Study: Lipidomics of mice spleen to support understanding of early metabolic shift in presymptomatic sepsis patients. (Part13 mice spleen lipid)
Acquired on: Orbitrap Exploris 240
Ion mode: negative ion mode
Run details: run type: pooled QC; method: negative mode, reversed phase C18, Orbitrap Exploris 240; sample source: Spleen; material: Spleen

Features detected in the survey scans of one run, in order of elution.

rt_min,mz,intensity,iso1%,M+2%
12.16,806.591,1.8e6,52,14
12.19,954.122,5.9e5,-,-
12.24,1198.028,3.6e5,79,64
12.26,1118.211,5.3e5,-,-
12.26,1196.029,2.6e5,95,-
12.28,1161.219,7.2e5,104,105
12.28,1115.212,7.2e5,105,107
12.29,1153.187,5.0e5,78,60
12.29,1242.076,4.4e5,91,75
12.29,1152.189,3.9e5,-,-
12.29,1179.206,3.4e5,94,70
12.29,1240.076,2.9e5,117,-
12.31,1229.205,5.7e5,115,-
12.31,1151.188,3.2e5,-,-
12.31,1119.210,3.0e5,-,-
12.31,1250.106,2.9e5,105,-
12.46,1034.096,7.5e5,89,-
12.48,1036.095,1.2e6,75,69
12.48,1040.090,3.4e5,-,-
12.49,1046.124,2.8e6,76,59
12.49,1044.126,2.2e6,-,-
12.50,1104.139,3.2e5,-,-
12.51,1054.156,2.1e6,-,-
12.51,1070.206,2.7e5,-,-
12.53,1045.127,1.9e6,-,-
12.53,1064.190,1.0e6,-,-
12.53,963.270,6.6e5,-,-
12.53,1131.132,4.1e5,96,102
12.53,1105.140,3.1e5,106,-
12.55,1066.186,7.4e5,51,42
12.55,726.544,5.8e5,41,18
12.55,1007.235,5.8e5,88,92
12.55,1090.156,3.3e5,63,36
12.55,935.111,2.8e5,91,82
12.56,855.659,2.7e6,53,15
12.56,1055.156,1.9e6,-,-
12.56,1049.280,2.7e5,92,66
12.57,1056.154,2.2e6,64,43
12.57,752.559,1.0e6,47,13
12.57,1141.145,5.8e5,-,-
12.57,923.646,3.3e5,50,17
12.57,1085.213,2.6e5,-,-
12.58,1065.189,9.4e5,-,-
12.58,833.610,8.3e5,30,8
12.58,964.270,5.7e5,75,43
12.58,1139.154,5.0e5,-,-
12.58,1061.140,4.3e5,83,108
12.58,1085.130,3.6e5,-,-
12.60,1089.158,3.1e5,-,-
12.61,832.607,1.7e6,-,-
12.62,1039.093,4.8e5,-,-
12.66,1053.168,4.8e5,-,-
12.68,1062.067,3.6e5,-,-
12.68,1070.095,2.6e5,70,104
12.71,1051.175,4.4e5,100,-
12.75,895.154,1.6e6,58,-
12.75,1006.168,1.3e6,-,-
12.75,1017.196,8.2e5,-,-
12.75,1024.178,4.0e5,-,-
12.77,1086.158,4.0e5,-,-
12.78,1007.166,8.0e5,53,31
12.80,893.155,2.2e6,-,-
12.80,1090.060,2.1e6,94,-
12.80,1016.197,1.9e6,-,-
12.81,796.576,5.4e5,18,-
12.81,1018.196,3.3e5,-,-
12.82,1107.086,2.7e5,-,-
12.85,862.557,3.3e5,54,-
12.85,1095.213,2.8e5,-,-
12.93,207.837,2.8e5,-,-
12.94,610.542,4.6e5,42,-
12.94,219.845,4.2e5,-,-
12.94,205.840,3.1e5,-,-
12.94,1058.225,3.0e5,-,-
12.94,221.842,2.9e5,-,-
13.00,1057.224,3.3e5,-,-
13.01,1115.136,3.4e5,98,75
13.01,1059.223,3.3e5,-,-
13.03,1139.070,3.3e5,-,-
13.03,1180.177,2.7e5,-,-
13.04,1057.092,6.7e5,75,-
13.04,1055.092,6.4e5,-,-
13.04,242.943,4.4e5,-,-
13.04,807.103,2.8e5,52,-
13.05,1110.119,1.3e6,89,91
13.06,858.622,4.5e5,54,-
13.06,1127.172,3.6e5,103,75
13.07,1006.168,9.8e5,-,-
13.07,1056.092,5.6e5,-,-
13.07,1038.196,5.2e5,93,52
13.07,1037.195,4.4e5,-,-
13.07,1059.090,4.2e5,-,-
13.07,1138.066,3.6e5,-,-
13.07,881.140,3.5e5,-,-
13.08,1152.021,1.2e6,75,56
13.08,1162.051,1.0e6,62,47
13.08,1150.021,7.0e5,102,-
13.08,339.200,3.5e5,-,-
13.08,718.539,3.2e5,29,-
13.08,1101.176,3.1e5,-,-
13.08,1136.066,3.1e5,84,-
13.09,1061.139,1.6e6,98,-
13.09,1143.140,1.3e6,60,25
13.09,1160.053,7.7e5,95,-
13.09,1242.074,2.9e5,100,94
13.09,1170.081,2.7e5,101,79
13.10,1139.154,2.3e6,-,-
13.10,1063.138,2.2e6,75,52
13.10,1089.160,9.5e5,92,66
13.10,1252.104,5.5e5,77,54
13.11,1232.195,9.2e5,69,53
13.11,1151.189,7.0e5,99,-
13.11,1250.105,3.8e5,105,-
13.12,1230.207,9.4e5,-,-
13.12,1180.204,8.0e5,72,40
13.12,1229.204,7.4e5,-,-
13.12,1191.096,4.4e5,-,-
13.12,1099.193,4.1e5,-,-
13.12,917.184,2.9e5,-,-
13.12,1273.120,2.8e5,-,-
13.13,1289.171,4.8e5,127,-
13.13,1025.243,2.7e5,-,-
13.13,1350.138,2.6e5,-,-
13.14,1180.123,1.7e6,100,107
13.14,1235.144,1.6e6,-,-
13.14,683.172,1.1e6,-,-
13.14,684.173,7.8e5,-,-
13.14,685.171,6.7e5,-,-
13.14,1212.157,5.8e5,-,-
13.14,1195.096,3.4e5,-,-
13.16,1225.180,6.6e5,-,-
13.17,1236.145,2.3e6,95,82
13.17,776.559,7.7e5,-,-
13.18,1147.092,1.5e6,66,-
13.18,1197.157,1.4e6,117,-
13.18,1145.092,1.0e6,102,-
13.18,1283.147,8.1e5,-,-
13.18,325.184,6.5e5,-,-
13.18,1219.126,5.7e5,-,-
13.19,203.074,2.1e6,-,-
13.19,877.213,2.0e6,-,-
13.19,878.215,1.8e6,84,-
13.19,201.071,1.2e6,-,-
13.19,304.914,1.2e6,-,-
13.19,800.626,1.1e6,-,-
13.19,1227.155,9.8e5,102,-
13.19,275.322,9.0e5,-,-
13.19,1133.134,6.9e5,-,-
13.20,803.196,1.9e6,76,63
13.20,981.117,1.7e6,69,87
13.20,1133.249,1.4e6,79,81
13.20,1143.156,1.3e6,50,65
13.20,275.073,1.1e6,-,-
13.20,1213.248,7.7e5,-,-
13.20,274.822,7.7e5,-,-
13.20,729.177,7.0e5,-,-
13.20,275.572,6.3e5,-,-
13.20,1282.151,6.3e5,-,-
13.21,921.150,1.1e6,81,109
13.21,1201.156,1.0e6,117,-
13.21,1097.207,9.3e5,95,-
13.21,812.542,9.0e5,-,-
13.21,1193.159,7.5e5,-,-
13.22,1043.180,1.0e6,105,-
13.24,1035.179,6.1e5,-,-
13.24,1184.124,6.0e5,-,-
13.25,730.178,3.3e5,-,-
13.26,1090.125,1.5e6,44,19
13.26,1289.172,1.4e6,122,-
13.26,1188.159,1.3e6,111,-
13.26,995.078,7.1e5,88,85
13.26,764.559,4.3e5,-,-
13.26,891.175,4.2e5,-,-
13.26,1012.146,3.7e5,-,-
13.26,440.888,3.4e5,-,-
13.27,1221.186,2.0e6,110,-
13.27,778.575,1.3e6,51,-
13.27,1211.156,9.6e5,103,-
13.27,1381.855,5.7e5,90,-
13.27,1025.241,5.7e5,-,-
13.27,1241.169,5.4e5,-,-
13.27,1104.144,3.5e5,-,-
13.27,1227.175,3.4e5,-,-
13.27,801.126,3.3e5,-,-
13.28,1057.225,9.6e5,91,93
13.28,843.659,6.9e5,53,-
13.28,794.570,5.3e5,50,-
13.28,820.587,5.1e5,47,-
13.28,1325.305,3.7e5,90,-
13.31,1005.168,2.0e6,-,-
13.31,949.164,1.4e6,70,85
13.31,1039.212,7.5e5,88,109
13.31,857.674,7.1e5,47,-
13.31,1007.167,6.1e5,-,-
13.31,817.644,5.4e5,56,-
13.31,371.066,4.2e5,-,-
13.31,1317.274,2.7e5,93,73
13.32,852.656,2.4e6,50,16
13.32,1292.168,1.3e6,71,58
13.32,770.570,7.5e5,42,-
13.32,1033.187,6.8e5,75,-
13.32,920.644,3.9e5,58,-
13.32,1205.281,3.5e5,67,-
13.32,1071.097,3.3e5,56,-
13.32,1011.137,2.6e5,-,-
13.33,1213.155,1.4e6,74,62
13.33,1042.196,8.7e5,-,-
13.33,1133.230,5.8e5,69,62
13.33,842.627,4.0e5,-,-
13.34,1239.166,7.5e5,90,-
13.34,804.590,3.4e5,-,-
13.34,1069.098,2.7e5,-,-
13.35,1234.191,8.1e5,-,-
13.35,688.588,3.9e5,64,-
13.35,1242.166,3.3e5,-,-
13.36,1097.208,8.6e5,-,-
13.36,1250.105,4.5e5,-,-
13.36,249.978,3.5e5,-,-
13.37,817.157,5.2e5,-,-
13.37,1252.103,4.6e5,83,-
13.37,727.107,4.2e5,-,-
13.38,206.973,9.0e5,-,-
13.38,818.158,5.3e5,71,-
13.38,609.558,4.6e5,50,-
13.38,1135.133,3.4e5,-,-
13.38,1243.075,3.2e5,-,-
13.39,1165.216,1.8e6,54,-
13.39,1026.304,7.7e5,84,-
13.39,1117.054,4.7e5,63,-
13.39,1241.076,4.3e5,-,-
13.39,1026.274,3.9e5,-,-
13.39,1193.095,3.3e5,-,-
13.39,966.129,3.2e5,-,-
13.40,792.612,1.1e6,43,-
13.40,1160.055,9.9e5,99,-
13.40,1027.047,5.1e5,-,-
13.40,1115.055,4.5e5,-,-
13.40,1185.191,3.2e5,-,-
13.41,1090.151,2.1e6,59,37
13.41,954.125,1.8e6,87,58
13.41,953.125,1.7e6,-,-
13.41,1162.054,1.3e6,67,53
13.41,1181.195,1.2e6,-,-
13.41,1093.150,1.0e6,86,64
13.41,1026.021,8.4e5,91,-
13.41,846.562,7.8e5,56,-
13.41,1170.083,5.7e5,107,85
13.41,981.117,5.1e5,71,79
13.41,1151.027,3.5e5,-,-
13.41,1189.232,2.8e5,-,-
13.41,256.295,2.8e5,-,-
13.43,802.575,1.0e6,50,28
13.43,1152.024,6.4e5,64,57
13.43,833.188,5.9e5,54,45
13.43,843.658,3.6e5,-,-
13.43,914.550,3.2e5,-,-
13.44,743.139,1.6e6,59,53
13.44,1019.222,8.3e5,-,-
13.44,942.205,4.8e5,-,-
13.44,1220.130,3.5e5,-,-
13.44,1162.143,3.4e5,-,-
13.44,1251.106,2.7e5,-,-
13.45,1249.291,3.9e5,119,-
13.45,1243.164,2.9e5,-,-
13.46,235.926,3.2e5,-,-
13.46,910.655,2.9e5,-,-
13.47,1024.177,9.0e5,-,-
13.47,1178.776,3.7e5,-,-
13.48,692.339,2.6e5,-,-
13.49,1100.092,2.3e6,95,-
13.49,1092.058,1.7e6,77,62
13.49,1111.119,1.2e6,92,53
13.49,1090.059,1.2e6,102,-
13.49,1110.118,1.1e6,-,-
13.49,1185.182,8.8e5,98,88
13.49,1204.098,8.2e5,80,-
13.49,1216.136,7.9e5,-,-
13.49,1056.092,4.7e5,84,96
13.49,1126.178,3.9e5,58,-
13.49,1139.082,3.2e5,-,-
13.49,240.059,2.9e5,-,-
13.50,1153.187,2.8e6,83,61
13.50,1033.184,2.4e6,90,69
13.50,1151.189,2.3e6,94,-
13.50,881.140,2.0e6,-,-
13.50,1097.205,1.4e6,-,-
13.50,1038.194,1.1e6,-,-
13.50,1206.098,1.1e6,55,50
13.50,923.150,9.5e5,-,-
13.50,967.064,8.8e5,-,-
13.50,1182.196,6.6e5,102,67
13.50,1218.137,6.3e5,-,-
13.50,1040.198,5.3e5,-,-
13.50,1242.075,5.2e5,-,-
13.50,1190.232,3.6e5,-,-
13.51,242.944,6.2e5,-,-
13.51,1104.162,4.6e5,-,-
13.51,1055.092,3.2e5,-,-
13.52,780.590,1.9e6,34,-
13.52,1428.118,3.9e5,116,-
13.52,1240.157,3.6e5,-,-
13.52,894.659,3.3e5,-,-
13.53,1032.093,7.5e5,-,-
13.53,1217.139,6.3e5,-,-
13.53,964.211,5.3e5,-,-
13.53,1051.152,4.8e5,-,-
13.53,868.643,4.3e5,-,-
13.53,507.121,2.7e5,-,-
13.53,491.359,2.6e5,-,-
13.54,833.189,2.3e6,68,59
13.54,1277.102,1.0e6,109,-
13.54,850.111,6.2e5,-,-
13.54,639.127,5.3e5,-,-
13.54,1303.204,5.2e5,-,-
13.56,1280.100,9.6e5,77,-
13.56,1120.140,7.7e5,-,-
13.56,1270.225,5.8e5,-,-
13.57,1109.249,1.9e6,-,-
13.57,728.560,1.6e6,54,-
13.57,1111.247,1.3e6,-,-
13.57,1041.206,9.9e5,-,-
13.57,1039.202,9.6e5,-,-
13.57,1253.192,4.7e5,-,-
13.58,949.163,1.9e6,79,-
13.58,1083.187,1.6e6,-,-
13.58,936.203,7.5e5,-,-
13.58,311.169,5.4e5,-,-
13.59,921.150,2.4e6,83,78
13.60,1222.186,2.3e6,83,72
13.60,778.575,1.9e6,-,-
13.60,779.578,1.8e6,-,-
13.60,926.666,1.6e6,-,-
13.60,936.112,1.6e6,-,-
13.60,1221.183,1.6e6,-,-
13.60,804.590,1.2e6,-,-
13.60,939.108,7.0e5,-,-
13.60,227.494,4.7e5,-,-
13.61,1174.152,2.3e6,-,-
13.61,203.074,2.2e6,-,-
13.61,299.044,1.9e6,-,-
13.61,567.088,1.5e6,-,-
13.61,1228.210,1.3e6,-,-
13.61,201.071,1.0e6,-,-
13.61,1191.100,8.9e5,-,-
13.61,847.646,7.9e5,84,-
13.61,955.126,5.8e5,-,-
13.62,1325.196,1.5e6,-,-
13.62,1103.183,1.2e6,-,-
13.62,293.578,1.1e6,-,-
13.62,293.827,9.9e5,-,-
13.62,1299.170,9.4e5,-,-
13.62,521.083,8.5e5,-,-
13.62,1026.237,8.5e5,-,-
13.62,849.111,8.2e5,-,-
13.62,294.077,7.9e5,-,-
13.62,1276.188,7.8e5,-,-
13.62,1025.259,7.8e5,77,-
13.62,987.631,7.6e5,-,-
13.62,803.196,7.6e5,-,-
13.62,1161.150,7.1e5,-,-
13.62,1115.130,7.1e5,-,-
13.62,569.087,5.6e5,-,-
13.62,1124.207,5.4e5,-,-
13.63,925.663,2.4e6,-,-
13.63,1131.133,1.6e6,70,78
13.63,1272.208,1.2e6,76,69
13.63,1227.208,9.9e5,-,-
13.63,1329.195,9.1e5,-,-
13.63,1207.261,7.0e5,-,-
13.63,851.109,5.4e5,-,-
13.63,522.083,4.9e5,-,-
13.64,937.110,1.4e6,53,-
13.64,995.078,1.2e6,69,83
13.64,993.649,9.7e5,-,-
13.64,1075.164,6.8e5,58,-
13.64,641.127,6.5e5,-,-
13.64,790.145,6.0e5,-,-
13.65,861.183,2.7e6,86,67
13.65,935.112,1.3e6,-,-
13.65,889.197,1.1e6,66,99
13.65,909.226,9.2e5,-,-
13.65,899.647,9.2e5,-,-
13.65,833.188,8.0e5,79,62
13.65,859.204,7.3e5,85,-
13.65,727.107,6.8e5,62,-
13.65,1205.280,6.7e5,-,-
13.65,640.128,6.5e5,-,-
13.65,596.121,5.6e5,-,-
13.66,860.638,4.9e5,-,-
13.66,949.255,4.0e5,-,-
13.66,730.576,3.7e5,-,-
13.67,1151.189,2.4e6,101,-
13.67,1182.189,7.9e5,84,73
13.67,1351.127,3.2e5,-,-
13.69,1264.175,1.3e6,-,-
13.69,1290.174,1.0e6,-,-
13.69,1262.180,8.4e5,107,-
13.69,1213.155,6.9e5,69,78
13.69,1131.261,6.0e5,68,-
13.69,1227.223,5.4e5,-,-
